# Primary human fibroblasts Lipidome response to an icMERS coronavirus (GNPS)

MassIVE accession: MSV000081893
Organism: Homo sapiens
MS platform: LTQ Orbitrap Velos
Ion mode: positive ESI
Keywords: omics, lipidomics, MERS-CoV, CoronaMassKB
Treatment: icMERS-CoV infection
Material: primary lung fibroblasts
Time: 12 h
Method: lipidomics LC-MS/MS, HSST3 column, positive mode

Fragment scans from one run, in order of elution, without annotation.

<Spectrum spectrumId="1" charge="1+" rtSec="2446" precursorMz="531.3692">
<mz>514.353 513.461 512.662 499.490 475.341 473.519 471.344 459.497 403.485 293.206</mz>
<y>266 999 272 182 818 172 221 231 131 181</y>
</Spectrum>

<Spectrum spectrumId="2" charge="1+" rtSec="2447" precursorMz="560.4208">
<mz>542.444 517.325 499.315 473.317 417.256 397.370 361.189 307.181 145.997 123.117</mz>
<y>38 999 104 38 85 59 100 31 31 35</y>
</Spectrum>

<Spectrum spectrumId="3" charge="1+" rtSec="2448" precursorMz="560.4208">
<mz>543.420 542.526 541.695 528.577 525.420 517.418 502.390 500.455 499.379 473.365</mz>
<y>584 999 224 113 179 618 213 178 837 308</y>
</Spectrum>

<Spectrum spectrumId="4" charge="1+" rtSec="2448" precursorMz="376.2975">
<mz>358.344 319.108 123.116 109.101</mz>
<y>999 495 591 480</y>
</Spectrum>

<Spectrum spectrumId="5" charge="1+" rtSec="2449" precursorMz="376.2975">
<mz>359.298 341.314 340.352 316.160 299.313 292.305 291.244 207.258 123.110 99.121</mz>
<y>999 598 305 449 253 351 347 289 303 490</y>
</Spectrum>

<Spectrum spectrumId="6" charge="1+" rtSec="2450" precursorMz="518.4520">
<mz>501.556 500.486 473.365 407.327 406.387 363.348 360.418 251.205</mz>
<y>134 67 562 40 999 96 83 45</y>
</Spectrum>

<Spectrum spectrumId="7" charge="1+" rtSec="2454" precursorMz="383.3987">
<mz>365.358 355.372 351.364 327.078 324.335 311.332 310.329 285.334 284.331 99.044</mz>
<y>92 72 261 196 104 281 93 999 264 127</y>
</Spectrum>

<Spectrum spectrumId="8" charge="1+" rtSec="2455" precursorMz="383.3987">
<mz>366.303 365.331 355.401 351.342 347.279 338.334 327.142 323.290 310.385 285.319</mz>
<y>123 999 92 628 87 161 102 177 91 541</y>
</Spectrum>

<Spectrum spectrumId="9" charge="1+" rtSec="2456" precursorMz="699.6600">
<mz>682.508 681.481 667.444 641.603 640.505 639.475 602.684 601.719 397.377 184.096</mz>
<y>999 960 235 407 232 289 403 877 282 320</y>
</Spectrum>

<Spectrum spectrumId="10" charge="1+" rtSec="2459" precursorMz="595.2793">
<mz>578.362 577.620 576.634 563.682 539.384 537.536 535.474 521.505 322.067 239.216</mz>
<y>999 449 156 53 64 92 77 58 291 315</y>
</Spectrum>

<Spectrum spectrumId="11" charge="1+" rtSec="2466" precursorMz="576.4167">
<mz>559.539 558.574 557.682 544.621 540.657 521.396 519.697 518.589 517.687 516.560</mz>
<y>924 999 356 175 139 149 325 222 140 275</y>
</Spectrum>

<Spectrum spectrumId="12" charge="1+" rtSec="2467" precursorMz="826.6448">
<mz>809.672 808.766 782.787 767.634 739.623 641.638 627.532 489.389 377.248 184.119</mz>
<y>182 582 93 354 211 143 85 999 87 88</y>
</Spectrum>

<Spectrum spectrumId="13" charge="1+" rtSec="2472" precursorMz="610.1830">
<mz>418.994 415.035 400.984 355.069 299.061 285.009 281.050 239.094 221.084 149.044</mz>
<y>76 110 112 999 204 280 130 163 248 159</y>
</Spectrum>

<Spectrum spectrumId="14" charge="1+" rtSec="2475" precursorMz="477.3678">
<mz>460.355 459.401 445.439 441.497 431.496 421.367 419.381 417.402 403.331 401.394</mz>
<y>298 999 150 83 51 80 108 80 56 54</y>
</Spectrum>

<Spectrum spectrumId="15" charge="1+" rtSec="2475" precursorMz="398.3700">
<mz>380.388 368.390 338.377 325.337 310.311 213.054 208.830 128.070 111.044 97.101</mz>
<y>999 249 195 64 91 86 57 159 86 81</y>
</Spectrum>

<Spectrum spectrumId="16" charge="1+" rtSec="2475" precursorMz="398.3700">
<mz>381.338 380.409 367.407 356.358 352.347 338.360 299.248 128.044</mz>
<y>184 999 58 37 32 179 109 39</y>
</Spectrum>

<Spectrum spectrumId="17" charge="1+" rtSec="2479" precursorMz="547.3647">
<mz>530.453 529.553 528.577 515.585 512.435 511.495 489.527 487.533 473.527 459.483</mz>
<y>390 999 156 152 90 122 212 118 133 115</y>
</Spectrum>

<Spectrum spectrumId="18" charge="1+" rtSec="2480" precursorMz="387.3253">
<mz>370.376 369.458 219.137 201.910 201.121 173.091</mz>
<y>341 131 110 54 999 93</y>
</Spectrum>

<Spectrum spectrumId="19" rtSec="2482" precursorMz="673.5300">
<mz>656.633 655.640 613.560 561.496 560.453 476.530 475.445 184.045</mz>
<y>58 211 48 163 62 61 63 999</y>
</Spectrum>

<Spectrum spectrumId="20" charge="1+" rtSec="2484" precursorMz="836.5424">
<mz>819.584 818.726 777.738 749.607 738.800 651.629 629.790 283.297 227.251 208.071</mz>
<y>108 172 290 594 82 999 154 95 108 123</y>
</Spectrum>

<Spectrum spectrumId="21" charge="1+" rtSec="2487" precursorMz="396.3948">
<mz>379.377 378.374 364.311 360.443 354.388 340.396 338.408 337.377 336.377 321.278</mz>
<y>309 929 165 93 999 128 132 89 577 101</y>
</Spectrum>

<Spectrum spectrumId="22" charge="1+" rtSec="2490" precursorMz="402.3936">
<mz>385.308 384.325 367.292 358.250 342.253 283.267 133.091 115.044 111.102 97.136</mz>
<y>470 541 81 78 113 225 71 999 89 218</y>
</Spectrum>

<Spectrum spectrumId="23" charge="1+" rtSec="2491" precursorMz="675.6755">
<mz>619.358 601.346 563.292 545.279 186.077 185.077 184.073</mz>
<y>50 49 57 53 112 262 999</y>
</Spectrum>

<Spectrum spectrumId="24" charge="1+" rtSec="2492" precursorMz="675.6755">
<mz>658.614 657.620 620.456 619.562 617.586 339.255 338.382 321.324 185.055 184.042</mz>
<y>38 106 35 115 36 31 999 36 31 62</y>
</Spectrum>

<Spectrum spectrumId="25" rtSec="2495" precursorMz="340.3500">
<mz>323.956 323.345 322.367 305.336 304.343 303.342 270.271 256.228 255.097 241.206</mz>
<y>61 999 350 440 168 39 35 31 31 36</y>
</Spectrum>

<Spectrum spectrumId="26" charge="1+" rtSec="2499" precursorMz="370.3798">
<mz>353.396 352.389 338.404 335.329 328.372 325.387 324.144 310.348 296.312 282.186</mz>
<y>371 999 66 67 92 291 179 153 95 102</y>
</Spectrum>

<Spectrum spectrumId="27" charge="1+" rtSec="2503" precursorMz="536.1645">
<mz>415.035 359.028 344.975 341.017 299.061 281.051 223.063 221.084 167.055 149.044</mz>
<y>476 163 203 80 999 607 102 110 149 502</y>
</Spectrum>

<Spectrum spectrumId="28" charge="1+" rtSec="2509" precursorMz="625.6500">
<mz>607.547 314.338 313.350 312.364</mz>
<y>68 546 999 547</y>
</Spectrum>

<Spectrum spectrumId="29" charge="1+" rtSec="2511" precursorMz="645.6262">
<mz>598.648 598.515 566.594 533.381 455.974 417.975 366.665 298.737 170.810 133.085</mz>
<y>437 785 418 577 437 439 393 455 419 999</y>
</Spectrum>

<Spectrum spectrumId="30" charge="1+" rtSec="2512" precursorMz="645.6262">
<mz>628.540 627.546 613.529 598.571 587.512 585.381 533.501 489.309 334.314</mz>
<y>104 183 32 43 60 44 72 42 999</y>
</Spectrum>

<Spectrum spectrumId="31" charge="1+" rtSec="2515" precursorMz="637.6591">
<mz>581.240 546.921 525.182 455.112 393.088 363.170 289.090 184.074 163.075 118.991</mz>
<y>999 44 464 51 96 194 52 84 592 47</y>
</Spectrum>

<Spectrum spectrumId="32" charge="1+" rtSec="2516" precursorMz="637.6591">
<mz>620.458 619.612 582.428 581.298 579.468 326.321 312.312</mz>
<y>43 64 57 435 37 999 205</y>
</Spectrum>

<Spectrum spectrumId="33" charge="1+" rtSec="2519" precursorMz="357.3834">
<mz>340.218 339.318 312.334 311.353 301.337 297.267 269.074 245.184 227.183 115.037</mz>
<y>227 999 959 87 74 90 124 240 87 90</y>
</Spectrum>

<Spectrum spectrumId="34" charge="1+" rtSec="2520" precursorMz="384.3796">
<mz>367.374 366.395 324.365 323.385 300.325</mz>
<y>295 437 106 999 44</y>
</Spectrum>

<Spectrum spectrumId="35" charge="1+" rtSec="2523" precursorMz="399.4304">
<mz>399.431 383.303 382.378 365.269 311.385 300.146 299.263 256.134 255.269 191.150</mz>
<y>261 999 750 195 417 719 317 403 310 347</y>
</Spectrum>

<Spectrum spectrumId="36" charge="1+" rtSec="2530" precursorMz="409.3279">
<mz>392.392 391.377 377.436 373.359 363.435 351.403 349.273 321.319 151.118 123.165</mz>
<y>67 999 57 123 52 62 64 38 59 41</y>
</Spectrum>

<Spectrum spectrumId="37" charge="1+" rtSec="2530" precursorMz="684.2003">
<mz>359.028 355.069 341.017 299.061 285.009 239.094 225.042 221.084 184.073 149.044</mz>
<y>999 321 502 198 372 262 426 390 153 483</y>
</Spectrum>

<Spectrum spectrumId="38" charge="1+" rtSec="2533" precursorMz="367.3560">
<mz>350.300 349.357 335.404 331.328 311.375 309.267 297.357 283.293 269.336 123.142</mz>
<y>61 999 74 167 85 97 71 100 66 50</y>
</Spectrum>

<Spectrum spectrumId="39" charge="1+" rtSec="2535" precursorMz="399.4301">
<mz>382.361 381.283 367.263 311.266 299.148 273.159 255.145 231.109 199.138 128.987</mz>
<y>85 371 44 57 999 298 842 282 111 98</y>
</Spectrum>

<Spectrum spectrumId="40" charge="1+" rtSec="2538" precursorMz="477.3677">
<mz>460.383 459.497 458.658 445.453 441.451 421.432 420.505 419.409 417.370 403.304</mz>
<y>347 999 71 107 88 77 80 96 62 75</y>
</Spectrum>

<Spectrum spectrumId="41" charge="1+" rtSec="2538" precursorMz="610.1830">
<mz>418.994 415.035 400.984 355.069 299.061 285.009 281.050 239.094 221.084 149.044</mz>
<y>66 99 101 999 204 270 131 153 242 165</y>
</Spectrum>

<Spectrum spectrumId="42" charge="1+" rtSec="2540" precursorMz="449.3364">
<mz>433.247 432.395 431.491 419.490 417.508 393.439 391.404 389.255 375.417 165.076</mz>
<y>107 133 999 73 76 80 93 76 59 150</y>
</Spectrum>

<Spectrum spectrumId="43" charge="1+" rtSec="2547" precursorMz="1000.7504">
<mz>983.929 983.014 915.713 387.365 359.361 299.218 271.304 255.232 227.189</mz>
<y>130 44 55 40 51 30 48 999 578</y>
</Spectrum>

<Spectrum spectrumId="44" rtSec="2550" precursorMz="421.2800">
<mz>404.349 403.419 361.378 351.299 350.327 309.250 308.131 295.266 277.213 276.251</mz>
<y>230 999 100 143 316 520 228 92 213 149</y>
</Spectrum>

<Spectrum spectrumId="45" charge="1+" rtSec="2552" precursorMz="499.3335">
<mz>499.333 443.270 387.208</mz>
<y>175 999 131</y>
</Spectrum>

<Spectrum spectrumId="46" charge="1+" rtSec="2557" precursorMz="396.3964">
<mz>379.391 378.413 368.428 360.394 354.288 350.380 337.230 336.282 312.362 283.188</mz>
<y>420 999 253 113 154 73 120 249 105 78</y>
</Spectrum>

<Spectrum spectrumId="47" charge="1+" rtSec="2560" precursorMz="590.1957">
<mz>590.193 571.484 399.003 299.148 291.232 247.204 177.111 165.090 133.086 121.064</mz>
<y>999 97 67 72 280 160 67 125 402 80</y>
</Spectrum>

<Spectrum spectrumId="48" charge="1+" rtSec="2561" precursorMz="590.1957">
<mz>581.996 574.463 573.472 572.553 571.675 532.617 531.490 530.616 505.496 460.337</mz>
<y>64 51 999 351 296 47 70 83 43 43</y>
</Spectrum>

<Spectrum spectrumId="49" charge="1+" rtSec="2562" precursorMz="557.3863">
<mz>501.402 501.311 445.249 389.186 363.170 311.142 295.145 133.085 123.080 105.890</mz>
<y>167 919 999 147 117 106 314 199 110 105</y>
</Spectrum>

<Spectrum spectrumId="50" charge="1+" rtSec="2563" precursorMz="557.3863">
<mz>548.958 540.484 539.459 521.525 501.509 500.589 499.561 498.803 497.315 371.381</mz>
<y>185 294 999 91 981 106 96 164 168 120</y>
</Spectrum>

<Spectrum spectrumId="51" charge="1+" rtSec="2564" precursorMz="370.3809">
<mz>355.134 353.289 352.391 335.273</mz>
<y>44 117 999 31</y>
</Spectrum>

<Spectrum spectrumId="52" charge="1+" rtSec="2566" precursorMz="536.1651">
<mz>415.036 359.028 344.975 341.017 299.061 281.051 223.063 221.084 167.055 149.045</mz>
<y>467 156 210 75 999 606 101 100 144 513</y>
</Spectrum>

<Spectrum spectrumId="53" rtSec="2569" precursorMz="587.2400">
<mz>571.493 570.337 569.724 568.692 531.076 529.479 527.565 342.105 213.246 211.182</mz>
<y>45 999 624 127 45 42 44 118 47 141</y>
</Spectrum>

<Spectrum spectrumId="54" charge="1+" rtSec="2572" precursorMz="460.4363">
<mz>443.323 442.345 425.405 404.420 400.440 383.302 375.261 359.373 131.013 113.045</mz>
<y>416 780 179 176 104 119 108 111 999 214</y>
</Spectrum>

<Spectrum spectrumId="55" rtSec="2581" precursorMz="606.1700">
<mz>589.574 588.558 587.617 573.538 548.665 547.961 546.580 545.635 266.247 265.246</mz>
<y>243 999 666 179 159 129 156 176 146 365</y>
</Spectrum>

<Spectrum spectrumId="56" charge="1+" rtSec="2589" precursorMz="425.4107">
<mz>425.417 369.245 365.198 270.280 153.138 137.131 123.116 109.101 97.101 95.085</mz>
<y>999 220 131 148 212 184 267 205 132 209</y>
</Spectrum>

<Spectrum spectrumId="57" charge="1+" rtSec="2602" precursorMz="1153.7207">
<mz>1117.810 1097.991 1095.547 1066.879 999.485 846.834 845.815 801.396 684.902 647.522</mz>
<y>420 487 619 555 348 999 445 554 568 302</y>
</Spectrum>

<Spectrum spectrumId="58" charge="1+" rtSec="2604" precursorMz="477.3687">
<mz>469.193 460.376 459.458 445.486 441.492 421.327 419.436 418.487 417.168 403.387</mz>
<y>69 412 999 76 65 62 145 65 109 79</y>
</Spectrum>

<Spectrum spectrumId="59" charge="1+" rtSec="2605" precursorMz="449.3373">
<mz>433.271 432.429 431.418 417.490 413.398 403.440 393.364 391.463 389.282 347.251</mz>
<y>78 136 999 63 137 64 104 140 111 63</y>
</Spectrum>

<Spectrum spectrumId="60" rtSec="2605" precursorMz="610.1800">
<mz>418.994 415.036 400.984 355.069 299.061 285.009 281.051 239.094 221.084 149.044</mz>
<y>100 95 147 999 276 460 169 200 332 232</y>
</Spectrum>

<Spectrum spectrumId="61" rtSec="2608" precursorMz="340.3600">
<mz>323.342 322.245 312.331 305.323 304.377 284.991 284.321 283.296 250.259 242.285</mz>
<y>780 273 36 297 62 46 999 35 52 51</y>
</Spectrum>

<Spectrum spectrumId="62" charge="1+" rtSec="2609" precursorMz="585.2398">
<mz>568.158 566.697 553.532 552.534 339.972 211.135</mz>
<y>999 47 47 172 102 151</y>
</Spectrum>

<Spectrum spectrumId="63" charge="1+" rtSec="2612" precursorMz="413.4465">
<mz>366.371 302.144 301.140 189.015 171.005 129.054 123.116 111.044 101.060 95.086</mz>
<y>45 59 999 246 135 93 48 101 41 41</y>
</Spectrum>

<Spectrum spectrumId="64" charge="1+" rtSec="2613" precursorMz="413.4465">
<mz>396.292 395.311 355.290 353.357 339.353 302.152 301.192 287.297 267.326 255.204</mz>
<y>395 999 120 256 142 122 666 163 164 226</y>
</Spectrum>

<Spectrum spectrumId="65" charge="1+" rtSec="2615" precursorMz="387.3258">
<mz>370.329 369.301 352.344 331.273 243.138 219.077 217.188 201.089 173.145</mz>
<y>283 115 148 91 73 83 46 999 83</y>
</Spectrum>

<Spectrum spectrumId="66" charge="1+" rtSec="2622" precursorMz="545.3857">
<mz>528.511 527.522 526.579 509.655 499.601 489.388 487.459 485.420 471.441 469.348</mz>
<y>170 999 194 167 90 427 102 160 221 115</y>
</Spectrum>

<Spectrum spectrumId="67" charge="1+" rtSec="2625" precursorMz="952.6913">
<mz>935.765 515.473 487.398 255.245 227.197</mz>
<y>241 33 31 999 636</y>
</Spectrum>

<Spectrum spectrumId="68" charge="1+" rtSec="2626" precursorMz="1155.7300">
<mz>1137.967 1124.179 1107.432 1068.833 905.709 847.782 774.421 729.694 645.280 605.441</mz>
<y>656 409 452 999 451 545 577 688 615 387</y>
</Spectrum>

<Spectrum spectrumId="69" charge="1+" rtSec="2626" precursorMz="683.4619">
<mz>624.434 552.606 500.443 283.282 282.279 265.271 264.268 253.271 252.268 146.981</mz>
<y>90 34 298 32 100 350 999 45 123 45</y>
</Spectrum>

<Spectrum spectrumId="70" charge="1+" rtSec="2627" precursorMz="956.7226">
<mz>255.231 227.200</mz>
<y>999 940</y>
</Spectrum>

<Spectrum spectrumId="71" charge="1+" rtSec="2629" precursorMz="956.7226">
<mz>939.761 938.792 387.325 359.283 299.235 271.181 256.178 255.202 227.166</mz>
<y>89 30 54 52 32 31 34 999 676</y>
</Spectrum>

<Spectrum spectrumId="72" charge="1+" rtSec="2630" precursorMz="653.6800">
<mz>636.670 635.507 621.618 595.575 328.351 327.347 326.355 283.328 255.214 227.116</mz>
<y>98 114 100 37 520 999 465 35 89 33</y>
</Spectrum>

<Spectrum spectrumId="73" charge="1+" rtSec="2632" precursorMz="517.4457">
<mz>502.482 405.406 363.385</mz>
<y>120 999 155</y>
</Spectrum>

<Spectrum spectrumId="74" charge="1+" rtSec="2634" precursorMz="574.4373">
<mz>557.433 556.520 555.450 542.542 538.594 528.400 516.457 487.452 484.342 461.493</mz>
<y>695 999 364 339 197 175 202 564 161 176</y>
</Spectrum>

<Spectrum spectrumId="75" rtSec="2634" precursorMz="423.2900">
<mz>423.291 352.205 351.202 350.199 311.166 310.162 309.156 308.152 252.085 251.081</mz>
<y>999 254 507 108 122 322 257 67 136 82</y>
</Spectrum>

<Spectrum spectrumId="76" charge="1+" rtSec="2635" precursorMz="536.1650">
<mz>415.036 359.028 344.976 341.017 299.061 281.051 223.063 221.084 167.055 149.045</mz>
<y>437 163 213 90 999 596 101 103 154 525</y>
</Spectrum>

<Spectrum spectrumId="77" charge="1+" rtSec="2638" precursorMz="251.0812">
<mz>251.078 233.237 215.202 209.104 205.027 193.216 191.127 177.187 175.082 123.145</mz>
<y>997 999 139 126 125 97 183 104 189 99</y>
</Spectrum>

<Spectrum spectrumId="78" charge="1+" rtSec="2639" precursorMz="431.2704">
<mz>413.366 375.264 343.070 320.958 318.940 118.073</mz>
<y>69 999 56 179 119 31</y>
</Spectrum>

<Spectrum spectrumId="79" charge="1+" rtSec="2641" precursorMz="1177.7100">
<mz>1177.704 1133.717 886.611 885.609 884.607</mz>
<y>86 112 999 398 145</y>
</Spectrum>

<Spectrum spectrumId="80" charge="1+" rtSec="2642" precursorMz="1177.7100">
<mz>1159.820 887.558 886.752 885.799 884.759</mz>
<y>52 31 999 450 136</y>
</Spectrum>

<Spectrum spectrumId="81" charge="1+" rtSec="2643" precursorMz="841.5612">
<mz>824.645 823.675 805.757 785.579 782.658 756.628 656.688 505.453 457.321 284.356</mz>
<y>135 607 210 192 138 290 999 179 351 153</y>
</Spectrum>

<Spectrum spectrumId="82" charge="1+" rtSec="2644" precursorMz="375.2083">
<mz>357.304 320.047 319.196 189.181</mz>
<y>111 30 999 34</y>
</Spectrum>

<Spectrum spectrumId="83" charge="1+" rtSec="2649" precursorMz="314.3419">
<mz>296.393</mz>
<y>999</y>
</Spectrum>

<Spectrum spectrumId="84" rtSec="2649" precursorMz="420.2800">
<mz>420.276 403.273 363.206 351.206 350.198 322.163 321.159 309.159 308.151 251.081</mz>
<y>374 54 32 62 999 35 528 626 484 252</y>
</Spectrum>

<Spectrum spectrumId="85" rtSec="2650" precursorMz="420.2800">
<mz>403.334 351.205 350.225 322.203 309.787 309.180 308.203</mz>
<y>131 112 999 36 44 800 291</y>
</Spectrum>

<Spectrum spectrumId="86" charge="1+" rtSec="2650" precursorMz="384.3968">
<mz>366.372 323.330 310.310 97.101</mz>
<y>999 641 744 32</y>
</Spectrum>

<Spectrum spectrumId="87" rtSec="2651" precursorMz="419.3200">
<mz>360.835 321.162 309.160 308.151 307.144 149.023 123.117 95.085</mz>
<y>35 32 33 46 52 999 39 45</y>
</Spectrum>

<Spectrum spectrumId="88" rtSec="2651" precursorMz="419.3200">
<mz>402.333 401.445 363.291 321.241 293.200 275.145 261.210 149.015 127.107</mz>
<y>43 116 66 906 187 999 39 202 323</y>
</Spectrum>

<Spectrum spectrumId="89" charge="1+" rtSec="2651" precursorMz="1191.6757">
<mz>1191.675 1147.691 900.578 884.603 542.298 380.246 321.048 279.038 261.027 170.996</mz>
<y>143 116 875 720 650 152 152 328 999 50</y>
</Spectrum>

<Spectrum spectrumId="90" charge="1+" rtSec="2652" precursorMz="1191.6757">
<mz>1173.808 900.695 884.742 882.668 780.609 542.359</mz>
<y>115 999 381 35 55 144</y>
</Spectrum>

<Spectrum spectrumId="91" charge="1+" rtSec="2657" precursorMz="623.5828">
<mz>606.535 605.600 567.424 563.552 547.561 396.481 339.347 337.279 286.874 286.202</mz>
<y>89 189 113 34 403 33 32 279 55 999</y>
</Spectrum>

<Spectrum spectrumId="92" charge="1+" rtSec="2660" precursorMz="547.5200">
<mz>531.630 530.579 529.567 227.202 210.887 210.191</mz>
<y>31 919 107 301 40 999</y>
</Spectrum>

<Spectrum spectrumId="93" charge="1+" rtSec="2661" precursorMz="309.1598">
<mz>292.188 291.281 277.217 273.288 253.182 252.099 251.226 239.155 238.152 226.092</mz>
<y>323 999 151 166 105 216 242 162 103 111</y>
</Spectrum>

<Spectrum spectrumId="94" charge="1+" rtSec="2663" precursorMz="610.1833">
<mz>418.995 415.035 400.984 355.069 299.061 285.009 281.051 239.094 221.084 149.045</mz>
<y>85 96 134 999 254 394 157 192 277 212</y>
</Spectrum>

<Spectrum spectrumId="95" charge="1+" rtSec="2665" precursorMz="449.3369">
<mz>433.243 432.517 431.450 430.756 413.348 403.445 393.394 391.261 389.312 263.220</mz>
<y>78 153 999 47 72 65 109 114 47 48</y>
</Spectrum>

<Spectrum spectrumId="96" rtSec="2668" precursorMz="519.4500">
<mz>504.451 503.458 502.502 501.476 447.442 407.334 406.359 405.398 365.353 364.303</mz>
<y>209 58 51 211 71 999 651 144 113 117</y>
</Spectrum>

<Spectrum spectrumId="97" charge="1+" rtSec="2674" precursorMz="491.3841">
<mz>482.992 474.541 473.506 459.521 456.338 455.533 445.434 435.389 431.467 417.453</mz>
<y>41 144 999 121 36 75 54 171 240 60</y>
</Spectrum>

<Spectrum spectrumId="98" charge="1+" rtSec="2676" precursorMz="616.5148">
<mz>607.728 599.531 598.644 597.828 581.476 580.720 558.572 557.486 554.598 476.344</mz>
<y>508 999 762 233 209 173 951 224 169 285</y>
</Spectrum>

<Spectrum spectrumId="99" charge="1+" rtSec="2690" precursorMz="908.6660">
<mz>908.676 891.804 890.831 559.453 515.457 255.851 255.206 227.180</mz>
<y>33 302 50 30 50 47 999 724</y>
</Spectrum>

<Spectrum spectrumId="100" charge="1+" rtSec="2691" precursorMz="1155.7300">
<mz>1112.746 1004.945 1001.490 995.974 872.660 869.880 821.530 745.702 641.571 401.283</mz>
<y>999 606 575 745 575 616 785 480 591 565</y>
</Spectrum>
